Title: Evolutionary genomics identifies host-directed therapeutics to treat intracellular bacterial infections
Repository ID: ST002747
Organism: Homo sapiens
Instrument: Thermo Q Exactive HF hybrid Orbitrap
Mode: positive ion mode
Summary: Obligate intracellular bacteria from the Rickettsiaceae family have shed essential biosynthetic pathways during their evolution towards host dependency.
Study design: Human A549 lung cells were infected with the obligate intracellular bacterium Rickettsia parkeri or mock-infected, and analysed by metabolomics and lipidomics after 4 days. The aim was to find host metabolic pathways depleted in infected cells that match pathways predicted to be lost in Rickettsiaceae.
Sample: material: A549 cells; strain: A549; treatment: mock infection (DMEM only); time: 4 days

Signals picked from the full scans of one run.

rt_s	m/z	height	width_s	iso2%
243	750.5636	2.5e6	4	13
243	772.5498	1.3e6	5	-
243	536.5037	9.7e5	6	-
243	788.5442	2.7e6	10	-
244	724.4886	3.4e6	8	-
244	719.5695	1.9e6	5	-
244	462.4302	9.1e5	3	11
244	698.4731	1.1e6	4	-
245	774.5641	5.6e6	5	-
245	780.5390	2.4e6	4	-
245	691.5386	1.4e6	4	-
245	664.4907	1.3e6	3	8
245	687.5433	3.0e6	4	11
245	675.5438	8.9e5	3	-
245	790.5941	8.5e5	3	-
246	812.5432	8.9e6	3	-
246	817.4984	1.8e6	3	-
246	636.4958	1.3e6	4	-
246	713.3609	1.0e6	4	-
246	547.4716	8.6e5	4	-
246	736.5119	8.5e5	4	-
246	824.5790	8.5e5	17	-
247	888.5744	1.5e6	4	19
247	795.5163	1.4e6	4	-
247	313.2733	1.2e6	4	-
247	708.5536	1.0e6	3	13
248	752.5218	8.2e6	6	-
248	711.3443	2.2e6	4	-
248	760.5543	1.6e6	8	-
249	1373.8256	2.8e6	4	35
249	1378.7804	2.4e6	4	34
249	1356.7985	4.5e6	4	32
249	538.4826	2.4e6	4	-
249	512.4671	1.7e6	3	-
249	392.2276	1.6e6	88	-
250	580.4697	3.8e6	4	7
250	738.5283	2.9e6	4	-
250	732.4806	1.6e6	11	-
250	721.5008	1.4e6	4	27
250	812.6134	1.2e6	7	-
